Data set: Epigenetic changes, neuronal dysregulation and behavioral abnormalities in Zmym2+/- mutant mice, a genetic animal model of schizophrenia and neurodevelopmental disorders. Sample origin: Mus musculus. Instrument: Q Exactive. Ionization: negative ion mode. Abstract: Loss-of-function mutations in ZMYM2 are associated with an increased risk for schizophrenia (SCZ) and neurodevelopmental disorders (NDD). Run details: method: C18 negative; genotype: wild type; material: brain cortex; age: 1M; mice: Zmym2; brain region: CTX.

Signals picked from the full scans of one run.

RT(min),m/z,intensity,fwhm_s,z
0.34,116.928,5.7e6,3,-
0.35,96.960,2.2e7,2,-
0.50,146.966,5.4e6,13,-
0.53,158.978,5.7e6,5,1
0.53,209.949,4.7e6,3,1
0.53,272.959,2.4e6,3,1
0.54,289.949,2.2e6,3,1
0.54,96.960,1.2e7,3,-
0.54,192.959,2.5e6,3,1
0.58,129.976,3.6e6,4,-
0.58,239.115,2.9e6,5,1
0.59,213.085,2.2e6,5,1
0.60,145.098,3.7e6,4,1
0.61,173.104,2.3e6,6,1
0.62,248.960,7.0e6,5,1
0.63,332.921,6.5e6,5,-
0.63,416.883,4.8e6,4,1
0.63,484.870,3.0e6,4,1
0.63,652.792,2.6e6,4,1
0.63,500.844,5.6e6,4,1
0.63,668.766,3.5e6,4,1
0.63,568.831,3.1e6,4,1
0.64,264.934,1.4e7,5,-
0.64,348.895,1.1e7,4,1
0.64,180.973,6.9e6,5,1
0.64,432.856,6.4e6,4,1
0.64,584.805,4.8e6,4,1
0.64,532.791,4.3e6,3,1
0.64,752.728,2.3e6,4,1
0.64,112.986,4.9e7,5,1
0.64,280.908,1.4e7,4,1
0.64,364.869,9.5e6,4,1
0.64,516.817,6.6e6,4,1
0.64,448.830,4.8e6,4,1
0.64,600.778,4.7e6,3,1
0.64,127.001,3.5e6,4,1
0.64,684.740,3.1e6,3,1
0.64,362.911,2.8e6,3,-
0.64,278.950,2.7e6,3,1
0.64,530.833,2.6e6,3,1
0.64,616.752,2.5e6,3,1
0.65,128.959,2.0e7,4,1
0.65,196.947,6.8e6,4,1
0.65,296.882,5.5e6,3,1
0.65,380.843,3.1e6,3,1
0.66,88.040,8.5e6,1,-
0.66,170.043,7.2e6,2,1
0.66,186.017,2.8e6,2,-
0.66,365.972,2.6e6,1,-
0.66,433.959,2.4e6,1,-
0.66,449.933,2.3e6,1,-
0.67,198.049,1.6e7,2,1
0.67,214.023,8.2e6,2,1
0.67,229.023,4.1e6,1,-
0.67,213.049,1.2e7,1,1
0.67,283.113,1.1e7,1,1
0.67,299.087,8.4e6,1,1
0.67,172.022,3.0e6,1,-
0.68,88.040,4.2e7,5,1
0.68,225.061,2.1e7,2,1
0.68,130.062,2.1e7,2,1
0.68,298.113,1.4e7,1,1
0.68,127.051,9.8e6,1,1
0.68,179.056,9.0e6,2,1
0.68,314.087,8.8e6,1,1
0.68,313.113,7.1e6,1,1
0.68,272.086,5.2e6,1,-
0.68,257.086,3.6e6,1,-
0.68,329.087,3.4e6,1,-
0.68,310.125,2.9e6,1,-
0.68,168.027,2.7e6,2,-
0.68,337.053,2.5e6,1,-
0.68,74.024,2.4e6,2,-
0.68,145.062,1.2e8,2,1
0.68,104.035,2.0e7,2,1
0.68,292.058,7.5e6,1,1
0.68,308.032,6.5e6,1,1
0.68,277.058,6.3e6,2,1
0.68,325.125,5.9e6,1,1
0.68,293.033,5.9e6,2,1
0.68,299.097,4.1e6,2,1
0.68,284.098,3.2e6,1,-
0.68,314.096,3.0e6,1,-
0.68,315.071,2.8e6,2,-
0.68,134.047,2.6e6,2,-
0.68,181.071,2.6e6,1,-
0.68,168.043,2.4e6,6,-
0.69,140.012,1.4e7,5,1
0.69,118.051,1.0e7,2,1
0.69,79.957,5.4e6,1,-
0.69,287.008,3.3e6,2,-
0.69,330.998,3.1e6,2,-
0.69,131.046,3.0e6,2,-
0.69,133.033,2.8e6,1,-
0.69,214.048,2.4e6,3,-
0.69,286.977,2.1e7,2,1
0.69,293.042,1.1e7,2,1
0.69,309.016,8.2e6,1,1
0.69,315.081,3.2e6,1,-
0.69,302.982,3.0e6,1,-
0.69,295.000,2.4e6,2,-
0.69,301.065,2.3e6,1,-
0.70,146.046,2.6e8,4,1
0.70,128.035,2.7e7,4,1
0.70,271.004,2.5e7,2,1
0.70,102.056,1.9e7,2,1
0.70,125.010,9.7e6,5,-
0.70,279.026,4.3e6,2,-
0.70,115.003,4.1e6,1,-
0.70,228.064,2.8e6,5,-
0.70,433.974,2.2e6,2,-
0.70,124.007,4.4e8,5,1
0.70,79.957,8.2e6,2,-
0.70,96.960,6.9e6,3,-
0.70,364.091,2.5e6,3,1
0.71,537.006,2.3e6,2,1
0.71,636.174,3.8e6,3,1
0.71,125.006,3.6e6,5,-
0.71,511.160,2.6e6,4,1
0.72,249.022,4.8e7,4,1
0.72,432.087,1.2e7,4,1
0.72,630.119,7.7e6,3,1
0.72,505.105,6.9e6,3,1
0.72,307.073,5.9e6,5,1
0.72,755.135,3.0e6,3,1
0.72,132.030,2.6e8,4,1
0.72,499.050,1.1e7,3,1
0.72,115.003,6.8e6,3,-
0.72,624.064,2.9e6,3,1
0.72,374.036,2.6e6,3,1
0.72,88.988,5.8e6,1,-
0.72,400.102,2.7e6,3,1
0.73,425.080,4.0e6,5,-
0.73,124.003,2.9e6,5,-
0.73,275.088,1.3e7,4,1
0.73,124.003,2.6e6,2,-
0.74,392.087,1.6e7,2,1
0.74,195.051,4.3e6,3,-
0.74,431.090,3.3e6,3,-
0.74,445.052,3.1e6,5,-
0.74,165.040,2.5e6,3,-
0.74,267.073,3.9e7,3,1
0.74,254.015,8.7e6,2,1
0.74,236.004,2.2e6,2,-
0.75,135.030,6.5e7,2,1
0.75,88.988,9.9e6,2,-
0.75,368.076,6.7e6,2,1
0.75,338.073,4.7e6,2,1
0.75,324.057,4.1e6,2,1
0.75,327.056,2.6e6,2,-
0.75,281.014,2.5e6,2,-
0.75,146.049,2.3e6,1,-
0.75,175.024,3.1e7,2,1
0.75,151.026,1.9e7,2,1
0.75,316.034,4.4e6,2,1
0.75,243.062,4.2e6,3,-
0.75,142.998,3.0e6,2,-
0.76,433.113,1.0e7,2,1
0.76,96.969,6.8e7,1,-
0.76,78.959,3.0e7,1,-
0.76,115.003,1.3e7,1,-
0.76,89.024,2.0e7,1,-
0.76,126.003,1.0e7,2,-
0.76,472.013,8.3e6,3,1
0.77,133.014,8.8e7,3,1
0.77,130.051,2.0e7,3,1
0.77,147.030,5.3e6,1,-
0.77,428.097,3.1e6,3,1
0.77,405.050,2.4e6,2,-
0.77,174.040,4.2e8,4,1
0.77,115.004,1.4e7,2,1
0.77,346.998,7.5e6,3,1
0.77,114.020,6.6e6,4,-
0.77,156.030,4.1e6,3,-
0.78,221.984,2.3e7,4,1
0.78,128.035,1.7e7,4,-
0.78,285.072,1.7e7,3,1
0.78,401.060,7.6e6,3,1
0.78,111.009,4.9e6,13,1
0.78,194.937,4.4e6,3,-
0.78,509.051,3.1e6,3,-
0.78,356.989,2.9e6,3,-
0.78,569.990,2.7e6,2,-
0.78,78.959,7.0e7,1,-
0.78,191.019,4.9e7,3,-
0.78,384.036,3.0e7,4,1
0.78,292.923,9.8e6,3,-
0.78,444.976,7.0e6,3,1
0.78,319.961,5.2e6,3,-
0.78,231.032,5.1e6,2,-
0.78,354.026,3.9e6,4,1
0.78,454.976,2.7e6,2,-
0.78,667.966,2.6e6,2,1
0.78,482.014,2.5e6,3,-
0.78,607.028,2.3e6,2,-
0.79,417.938,4.8e6,3,-
0.79,78.959,7.2e7,2,-
0.79,115.004,9.9e6,3,-
0.80,96.960,4.1e7,3,-
0.80,126.003,6.8e6,2,-
